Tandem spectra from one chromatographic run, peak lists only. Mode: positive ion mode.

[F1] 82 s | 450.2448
Product m/z: 86.0952, 97.0273, 127.0834, 129.1008, 150.0895, 164.1060, 168.1048, 170.0830, 171.1126, 196.1326, 198.1134, 199.1208, 212.1287, 214.1319, 216.1226, 217.1243, 221.1293, 230.1388, 241.1282, 241.1563, 249.1227, 251.1382, 253.1200, 263.1749, 264.1805, 265.1206, 269.1487, 287.1572, 291.1701, 293.1836, 311.1979, 312.2016, 350.2040, 366.2006, 396.1813, 396.2144
Relative: 13, 11, 10, 21, 25, 30, 10, 17, 13, 16, 34, 13, 22, 10, 54, 14, 53, 100, 10, 11, 12, 19, 10, 38, 14, 12, 27, 11, 11, 12, 23, 13, 10, 42, 11, 24

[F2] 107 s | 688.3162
Product m/z: 110.0705, 220.0100, 227.1144, 228.1166, 235.1042, 280.1784, 285.1056, 290.1107, 295.1073, 313.1053, 337.7399, 341.2129, 362.1760, 372.1855, 397.2233, 408.1812, 409.1702, 420.2204, 485.2736, 508.2407, 545.2253, 557.1772, 572.2355, 586.2619, 603.2800, 604.2722, 605.2753, 616.2587, 617.2709, 634.2749, 635.2867, 652.2980, 653.2825, 670.2958, 672.3006, 688.3168
Relative: 45, 10, 100, 20, 10, 9, 9, 12, 15, 17, 10, 14, 9, 10, 20, 9, 11, 9, 9, 12, 18, 13, 11, 11, 15, 24, 11, 15, 11, 55, 19, 49, 10, 14, 10, 24

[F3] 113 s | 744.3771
Product m/z: 187.1093, 191.1190, 219.1197, 237.1216, 244.1291, 415.2227, 430.2144, 432.2216, 446.1961, 447.2073, 451.2563, 454.2348, 458.1991, 459.2127, 475.2309, 476.2098, 512.1784, 512.2388, 522.2615, 523.2532, 551.2355, 561.0425, 582.3284, 622.0306, 660.3380, 661.3115, 672.3301, 673.3371, 690.0444, 690.3467, 691.3256, 692.3502, 709.3556, 726.3834, 727.3677, 744.3867
Relative: 22, 20, 16, 50, 17, 13, 16, 15, 34, 13, 20, 43, 26, 13, 16, 36, 14, 24, 16, 14, 16, 13, 18, 22, 44, 14, 22, 31, 15, 100, 36, 16, 19, 19, 25, 48

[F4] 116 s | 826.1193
Product m/z: 188.0704, 189.0745, 205.0959, 622.0295, 623.0326, 624.0314
Relative: 34, 3, 12, 100, 12, 4

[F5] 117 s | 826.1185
Product m/z: 146.0604, 188.0713, 189.0744, 205.0964, 622.0299, 623.0298
Relative: 4, 37, 4, 13, 100, 16

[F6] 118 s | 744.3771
Product m/z: 129.1034, 174.0894, 192.1011, 195.0765, 209.1259, 215.1387, 216.1428, 237.1266, 240.1348, 324.1847, 368.1931, 418.2114, 419.2159, 431.2088, 446.2036, 447.2056, 448.2245, 458.2018, 459.2073, 476.2151, 477.2145, 494.2259, 582.3311, 583.3182, 622.0305, 660.3342, 661.3291, 672.3354, 673.3458, 690.3466, 691.3558, 692.3518, 708.3597, 726.3618, 727.3690, 744.3790
Relative: 26, 5, 20, 8, 5, 27, 7, 12, 5, 8, 6, 6, 5, 5, 27, 7, 11, 21, 6, 36, 9, 8, 17, 5, 8, 54, 16, 23, 9, 100, 29, 8, 11, 25, 6, 43

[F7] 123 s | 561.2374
Product m/z: 100.0410, 114.0692, 127.0827, 130.0484, 143.0823, 144.0830, 146.0627, 147.0834, 148.0602, 165.1000, 171.0746, 183.1182, 188.0695, 188.0994, 205.0944, 247.1126, 248.1136, 249.1061, 256.1693, 258.1335, 260.1646, 261.0592, 279.0569, 282.9761, 284.1659, 292.1496, 300.1218, 304.1363, 314.1352, 341.1885, 417.1807, 418.1852, 430.2284, 431.2321, 463.2074, 479.2469
Relative: 11, 18, 12, 13, 22, 18, 15, 18, 16, 13, 44, 13, 56, 15, 12, 100, 20, 16, 16, 15, 15, 14, 12, 12, 12, 15, 12, 41, 18, 13, 59, 37, 52, 19, 13, 15

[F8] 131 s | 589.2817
Product m/z: 84.0801, 105.0646, 115.0487, 129.1014, 136.0616, 167.0512, 169.1390, 171.0772, 173.0946, 173.1300, 174.0892, 185.0606, 187.1073, 188.1110, 198.0867, 202.0820, 203.0878, 216.0977, 226.1223, 240.1023, 257.1230, 259.1042, 268.0916, 275.1365, 276.1361, 285.1212, 286.1029, 303.1291, 304.1290, 339.1642, 356.1894, 366.1758, 384.1886, 385.1812, 402.1990, 403.1837
Relative: 3, 4, 3, 4, 4, 4, 3, 4, 3, 7, 3, 6, 81, 7, 9, 47, 4, 4, 4, 7, 9, 5, 7, 7, 3, 100, 18, 38, 5, 8, 9, 4, 17, 7, 9, 4

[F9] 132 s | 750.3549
Product m/z: 155.0806, 187.1072, 197.0925, 286.1429, 297.1255, 310.1069, 357.1801, 363.1270, 381.1427, 382.1461, 383.1493, 393.1396, 394.1433, 398.1658, 411.1461, 429.1541, 430.1598, 436.1957, 447.1697, 454.2216, 462.1921, 464.2096, 465.1835, 480.2083, 481.2108, 482.2147, 492.2051, 494.2150, 502.2244, 510.2218, 511.2596, 512.2210, 528.2278, 546.2414, 622.0182, 732.3327
Relative: 29, 80, 18, 20, 17, 24, 17, 46, 100, 19, 18, 44, 31, 23, 82, 48, 22, 18, 58, 79, 29, 17, 20, 52, 25, 18, 71, 18, 17, 63, 26, 17, 37, 74, 18, 22

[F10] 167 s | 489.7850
Product m/z: 86.0954, 115.0838, 120.0792, 126.0520, 173.1283, 174.1304, 183.1505, 198.1255, 201.1254, 213.1301, 226.1187, 227.1205, 229.1543, 230.1602, 243.1062, 243.1417, 245.1288, 263.1340, 295.1388, 312.1692, 313.1836, 323.1382, 326.2068, 327.2083, 339.1659, 340.1618, 341.1642, 376.1692, 408.2238, 409.2231, 425.2505, 426.2491, 436.2240, 437.2168, 453.2450, 454.2490
Relative: 31, 4, 8, 6, 61, 7, 5, 7, 9, 8, 39, 7, 100, 13, 5, 5, 5, 9, 5, 5, 4, 4, 80, 15, 4, 58, 17, 6, 6, 5, 15, 8, 4, 8, 43, 8

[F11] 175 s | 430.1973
Product m/z: 84.0393, 86.0959, 129.1017, 140.0190, 155.0819, 183.0836, 195.0815, 199.1811, 205.0995, 213.0946, 215.1375, 245.0922, 287.1565, 310.1588, 316.1335, 317.1403, 330.1406, 365.6747, 371.1633, 380.6637, 381.1645, 381.6666, 383.2026, 387.2016, 407.1905, 407.7050, 423.1920, 424.1985, 430.1955
Relative: 5, 19, 6, 6, 6, 5, 6, 6, 9, 8, 8, 9, 14, 50, 11, 7, 22, 8, 7, 100, 32, 22, 8, 5, 20, 7, 6, 5, 71

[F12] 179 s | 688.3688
Product m/z: 86.0970, 120.0790, 178.1199, 183.1517, 185.0924, 197.1299, 213.0876, 213.1204, 229.1551, 230.1140, 230.1525, 231.1181, 244.1288, 293.1865, 321.1772, 337.2230, 338.2304, 339.1958, 360.1892, 365.2178, 366.2245, 383.2286, 399.1973, 400.2080, 440.2481, 478.2569, 484.2436, 594.3104, 594.3397, 595.3256, 609.3400, 634.3365, 647.3087, 662.3126, 685.3678, 686.3714
Relative: 6, 8, 3, 12, 4, 5, 6, 6, 11, 100, 5, 12, 5, 5, 4, 12, 8, 3, 4, 12, 5, 3, 5, 4, 6, 5, 8, 3, 4, 4, 14, 4, 4, 3, 7, 4

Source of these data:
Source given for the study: multiple bacteria species
Instrument: maXis
Sample: extract: methanol; medium: reinforced clostridial medium with bile salts; time: 72 h anaerobic incubation; method: polar C18 reverse phase, positive ESI, maXis Q-ToF; strain: Propionibacterium sp. 5_U_42FAA; material: bacterial culture
Study: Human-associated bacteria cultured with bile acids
